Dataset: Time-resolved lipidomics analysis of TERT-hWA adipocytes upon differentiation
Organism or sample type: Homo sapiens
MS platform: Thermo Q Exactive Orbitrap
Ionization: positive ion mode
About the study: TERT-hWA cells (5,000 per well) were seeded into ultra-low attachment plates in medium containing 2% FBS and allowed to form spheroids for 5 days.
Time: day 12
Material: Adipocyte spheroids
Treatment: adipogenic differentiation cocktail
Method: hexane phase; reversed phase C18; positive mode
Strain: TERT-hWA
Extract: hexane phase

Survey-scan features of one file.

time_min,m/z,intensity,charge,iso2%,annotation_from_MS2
21.61,916.832,6.7e5,1,-,TG 55:3; C58H106O6 [M+NH4]+
21.61,850.896,4.3e5,1,-,
21.65,871.714,3.1e6,1,22,
21.70,864.801,2.4e6,1,24,TG 51:1; C54H102O6 [M+NH4]+
21.79,834.792,4.3e5,1,-,C53H100O5 [M+NH4]+
21.83,824.771,5.7e7,1,17,
21.83,829.726,1.2e7,1,16,
21.83,890.816,1.9e6,1,-,TG 53:2; C56H104O6 [M+NH4]+
21.83,551.503,8.9e5,1,-,
21.83,908.863,6.2e5,1,19,
21.87,845.700,2.1e6,1,20,
21.96,838.786,9.2e5,1,18,TG 49:0; C52H100O6 [M+NH4]+
22.05,930.849,3.7e6,1,25,
22.05,935.804,1.1e6,1,21,
22.14,956.865,5.0e5,1,-,TG 58:4; C61H110O6 [M+NH4]+
22.23,909.789,3.0e6,1,22,C57H106O6 [M+Na]+
22.23,925.763,4.6e5,1,27,
22.33,904.834,1.3e7,1,23,TG 54:2; C57H106O6 [M+NH4]+
22.37,369.352,4.0e7,1,4,C27H45+
22.37,675.679,8.0e6,1,13,
22.37,392.288,1.9e6,-,-,
22.37,680.634,1.4e6,1,13,
22.37,430.914,1.0e6,-,-,
22.37,1026.997,7.9e5,1,32,
22.37,420.886,7.0e5,-,-,
22.37,674.673,5.0e5,-,-,
22.37,566.889,4.2e5,-,-,
22.41,362.927,1.3e6,-,-,
22.50,498.902,6.7e5,1,-,
22.59,878.818,1.3e7,1,19,TG 52:1; C55H104O6 [M+NH4]+
22.59,883.773,4.1e6,1,19,C55H104O6 [M+Na]+
22.59,899.747,6.9e5,1,24,
22.59,312.363,6.3e5,-,-,
22.86,852.803,4.8e6,1,16,
22.86,857.758,1.7e6,1,20,
22.96,958.881,1.4e6,1,25,TG 58:3; C61H112O6 [M+NH4]+
22.96,963.837,5.3e5,1,24,C61H112NaO6+
23.14,932.866,2.2e6,1,23,TG 56:2; C59H110O6 [M+NH4]+
23.14,937.821,9.0e5,1,22,C59H110O6 [M+Na]+
23.50,488.873,4.8e5,-,-,
23.55,906.850,1.2e6,1,21,TG 54:1; C57H108O6 [M+NH4]+
23.55,911.806,4.6e5,1,19,
23.78,986.913,6.6e5,1,28,TG 60:3; C63H116O6 [M+NH4]+
23.87,880.834,4.8e5,1,21,TG 52:0; C55H106O6 [M+NH4]+
24.00,960.897,1.4e6,1,27,TG 58:2; C61H114O6 [M+NH4]+
24.00,965.852,5.6e5,1,23,C61H114O6 [M+Na]+
24.41,934.881,7.1e5,1,23,
27.04,548.505,4.8e6,1,-,
27.04,327.008,2.1e6,-,-,
27.04,419.316,6.5e5,-,-,C26H43O4+
27.04,536.166,4.2e5,1,-,
27.08,391.285,6.9e6,-,-,
27.22,351.244,7.9e5,3,-,
27.22,526.362,6.8e5,2,-,
27.26,384.773,5.3e5,-,-,
27.26,314.147,4.9e5,-,-,
27.30,280.163,1.2e6,-,-,
27.39,313.144,2.4e6,-,-,C19H20O4 [M+H]+
27.39,286.959,1.0e6,1,34,
27.44,279.159,6.2e6,-,-,C16H23O4+
27.44,329.005,2.0e6,-,-,
27.66,313.193,6.0e5,-,-,
27.66,271.146,4.8e5,1,-,
27.70,331.002,6.3e5,-,-,
27.70,545.340,4.2e5,-,-,
27.79,284.962,1.1e6,-,-,C6H12Cl3O4P [M+H]+
27.88,371.316,6.6e5,-,-,C22H43O4+
27.88,369.125,5.1e5,-,-,
28.19,492.406,4.7e5,-,-,C30H54NO4+
28.28,287.222,4.9e5,-,-,
28.41,482.406,4.4e5,-,-,C25H56NO7+
28.45,327.078,9.1e5,-,-,
28.54,259.191,5.2e5,-,-,
28.76,277.129,4.5e5,-,-,C12H21O7+
29.69,304.249,8.6e5,-,-,C16H34NO4+
32.07,335.126,8.3e5,1,-,
32.07,553.460,7.7e5,-,-,
32.12,414.270,7.6e5,-,-,
32.16,301.141,2.1e6,-,-,
32.20,383.205,4.7e5,-,-,C18H32NaO7+
32.25,413.267,2.9e6,-,-,
32.56,352.898,8.4e5,-,-,
32.56,340.929,5.1e5,1,-,
32.56,569.434,5.0e5,1,-,
32.56,326.378,4.9e5,-,-,
32.60,420.886,9.8e5,-,-,
32.60,488.873,8.8e5,-,-,
32.60,273.168,8.6e5,1,-,
32.60,624.848,6.5e5,-,-,
32.60,556.861,6.4e5,-,-,
32.60,692.835,5.4e5,-,-,
32.60,760.823,4.2e5,-,-,
32.60,255.059,4.2e5,-,-,
32.65,362.927,1.7e7,1,2,
32.65,430.914,1.6e7,1,3,
32.65,498.902,1.2e7,1,3,
32.65,566.889,8.7e6,1,3,
32.65,294.939,8.2e6,1,-,
32.65,634.877,6.6e6,1,4,
32.65,702.864,5.6e6,1,4,
